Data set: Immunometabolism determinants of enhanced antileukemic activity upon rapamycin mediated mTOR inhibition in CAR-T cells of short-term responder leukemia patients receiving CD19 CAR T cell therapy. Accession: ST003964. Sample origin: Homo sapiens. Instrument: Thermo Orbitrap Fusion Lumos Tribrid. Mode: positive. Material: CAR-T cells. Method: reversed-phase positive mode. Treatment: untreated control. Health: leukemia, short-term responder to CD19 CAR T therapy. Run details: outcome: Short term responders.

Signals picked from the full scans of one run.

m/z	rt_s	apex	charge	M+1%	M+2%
162.998	3	2.1e6	-	-	-
241.884	3	1.2e6	1	6	-
145.954	3	9.4e5	-	-	-
148.977	3	8.9e5	-	-	-
282.910	3	7.5e5	-	-	-
264.873	3	7.3e5	-	-	-
201.008	3	6.1e5	-	-	-
142.991	3	6.0e5	-	-	-
163.965	3	5.7e5	-	-	-
129.959	3	5.6e5	-	-	-
157.974	3	5.4e5	-	-	-
146.961	3	5.4e5	-	-	-
101.096	3	5.0e5	-	-	-
213.923	3	4.8e5	-	-	-
141.965	3	4.3e5	-	-	-
259.894	3	3.3e5	-	-	-
119.014	3	3.1e5	-	-	-
181.988	3	3.0e5	-	-	-
139.988	4	2.0e6	-	-	-
236.939	4	2.0e6	-	-	-
114.971	4	1.9e6	-	-	-
200.972	4	1.8e6	-	-	-
287.889	4	1.8e6	-	-	-
142.962	4	1.8e6	1	9	-
223.989	4	1.7e6	-	-	-
111.968	4	1.7e6	-	-	-
186.981	4	1.7e6	-	-	-
131.974	4	1.5e6	-	-	-
154.967	4	1.4e6	-	-	-
156.966	4	1.3e6	-	-	-
142.959	4	1.3e6	1	12	-
100.510	4	1.2e6	-	-	-
163.940	4	1.2e6	-	-	-
304.892	4	1.1e6	-	-	-
140.996	4	1.1e6	-	-	-
172.977	4	1.1e6	-	-	-
135.945	4	1.0e6	-	-	-
176.972	4	9.8e5	-	-	-
158.003	4	9.7e5	-	-	-
126.972	4	9.4e5	-	-	-
180.990	4	8.9e5	-	-	-
276.897	4	8.2e5	-	-	-
141.983	4	7.5e5	-	-	-
195.993	4	6.7e5	-	-	-
303.884	4	6.2e5	-	-	-
114.964	4	5.9e5	1	12	-
155.975	4	5.9e5	-	-	-
171.993	4	5.5e5	-	-	-
184.961	4	5.3e5	-	-	-
142.967	4	5.2e5	-	-	-
193.930	4	4.9e5	-	-	-
125.964	4	3.8e5	-	-	-
137.964	4	3.5e5	-	-	-
258.886	4	3.4e5	-	-	-
147.113	4	3.0e5	-	-	-
118.943	5	9.2e5	-	-	-
165.983	5	8.7e5	-	-	-
116.966	5	5.8e5	-	-	-
111.020	5	4.2e5	-	-	-
178.991	5	3.7e5	-	-	-
149.940	5	3.4e5	-	-	-
267.902	5	3.2e5	-	-	-
131.930	5	6.9e5	-	-	-
137.132	5	4.4e5	-	-	-
154.990	6	2.1e6	1	5	9
153.127	6	1.1e6	-	-	-
172.956	6	7.6e5	-	-	-
167.977	6	1.0e6	-	-	-
169.977	6	9.9e5	-	-	-
137.987	6	6.8e5	-	-	-
190.993	6	5.7e5	-	-	-
131.118	6	3.9e5	-	-	-
118.086	7	1.2e6	-	-	-
141.979	7	4.2e5	-	-	-
140.982	7	4.0e5	1	13	-
136.022	7	3.1e5	-	-	-
144.982	8	6.0e5	-	-	-
199.988	8	5.8e5	-	-	-
122.096	9	3.4e5	-	-	-
123.080	10	5.3e5	-	-	-
138.986	10	4.0e5	-	-	-
125.986	11	6.9e5	-	-	-
139.075	11	3.9e5	-	-	-
140.982	12	3.4e5	-	-	-
116.966	13	5.7e5	-	-	-
130.008	13	3.1e5	-	-	-
171.149	15	3.2e5	-	-	-
141.091	15	4.5e5	-	-	-
125.986	16	8.4e5	-	-	-
135.945	16	4.1e5	-	-	-
139.112	16	3.3e5	-	-	-
123.080	17	6.2e5	-	-	-
137.132	17	4.3e5	-	-	-
122.096	18	4.4e5	-	-	-
135.945	18	4.2e5	-	-	-
118.086	19	1.3e6	-	-	-
123.080	21	6.3e5	1	12	-
140.982	21	3.7e5	-	-	-
135.945	22	3.6e5	-	-	-
139.963	23	5.6e5	-	-	-
128.951	25	1.7e6	-	-	-
125.986	25	7.9e5	-	-	-
169.086	25	7.1e5	-	-	-
116.966	27	6.1e5	-	-	-
125.986	29	8.4e5	1	4	-
135.945	29	4.0e5	-	-	-
137.132	30	4.6e5	-	-	-
140.982	30	3.7e5	-	-	-
144.982	32	4.3e5	-	-	-
139.963	35	4.5e5	-	-	-
135.945	35	4.0e5	-	-	-
128.019	35	3.3e5	-	-	-
118.086	37	1.4e6	-	-	-
123.080	37	5.7e5	-	-	-
140.982	38	3.8e5	1	11	-
135.945	40	5.5e5	-	-	-
137.132	40	4.3e5	-	-	-
128.019	41	4.0e5	-	-	-
128.951	41	1.5e6	-	-	-
140.982	41	3.5e5	-	-	-
139.963	42	4.8e5	1	12	-
128.951	43	1.3e6	-	-	-
217.960	43	3.1e5	-	-	-
118.086	44	1.5e6	-	-	-
327.008	44	5.1e5	-	-	-
138.986	44	4.7e5	-	-	-
152.047	45	5.3e5	-	-	-
195.123	46	4.3e5	-	-	-
118.943	47	7.6e5	-	-	-
128.019	47	4.5e5	-	-	-
125.986	48	8.2e5	-	-	-
213.923	49	3.4e5	-	-	-
163.940	49	1.1e6	-	-	-
123.080	49	6.2e5	-	-	-
329.005	49	5.3e5	-	-	-
389.112	50	5.2e5	-	-	-
130.017	51	4.4e5	-	-	-
118.943	51	9.7e5	-	-	-
132.998	51	5.2e5	-	-	-
105.003	52	2.0e6	-	-	-
112.006	52	1.0e6	-	-	-
118.086	53	1.2e6	-	-	-
245.230	53	7.7e5	1	15	-
106.004	53	5.1e5	-	-	-
356.070	54	1.9e6	-	-	-
116.966	54	1.4e6	-	-	-
357.067	54	1.2e6	1	22	7
137.132	54	5.6e5	1	14	-
373.081	54	4.8e5	1	26	24
107.950	54	4.2e5	-	-	-
375.095	54	3.6e5	-	-	-
135.945	54	1.7e6	-	-	-
163.940	54	1.3e6	-	-	-
144.961	54	3.8e5	-	-	-
224.063	54	3.6e5	-	-	-
156.014	55	1.7e6	1	12	16
123.080	55	6.1e5	-	-	-
123.040	55	5.2e5	1	12	19
102.970	55	4.6e5	-	-	-
263.947	55	3.4e5	1	26	26
249.926	55	3.3e5	1	17	-
255.939	55	3.3e5	1	15	-
152.036	56	1.3e6	1	9	-
100.024	56	1.2e6	-	-	-
125.986	56	9.9e5	-	-	-
218.984	56	9.6e5	-	-	-
242.000	56	8.6e5	-	-	-
146.030	56	8.4e5	-	-	-
131.118	56	7.0e5	-	-	-
223.989	56	6.6e5	1	23	24
114.988	56	4.9e5	-	-	-
308.218	57	7.7e5	-	-	-
268.961	57	4.8e5	-	-	-
250.950	57	3.5e5	-	-	-
140.068	58	8.9e5	-	-	-
318.937	58	8.3e5	-	-	-
454.912	58	6.3e5	-	-	-
386.925	58	5.7e5	-	-	-
522.900	58	5.5e5	-	-	-
147.113	58	4.8e5	-	-	-
590.887	59	6.4e5	-	-	-
253.910	59	5.9e5	-	-	-
206.955	59	4.7e5	-	-	-
251.160	59	1.9e6	-	-	-
589.885	59	9.8e5	-	-	-
288.922	59	7.5e5	-	-	-
628.857	59	6.3e5	-	-	-
220.935	59	4.2e5	-	-	-
929.822	60	1.7e6	1	38	-
657.873	60	1.6e6	1	37	-
952.818	60	1.6e6	-	-	-
861.834	60	1.5e6	1	35	-
691.866	60	1.4e6	2	44	-
827.841	60	1.4e6	2	51	-
793.847	60	1.3e6	1	44	-
759.854	60	1.3e6	-	-	-
895.827	60	1.3e6	-	-	-
963.815	60	1.3e6	-	-	-
733.847	60	1.0e6	-	-	-
424.895	60	9.0e5	-	-	-
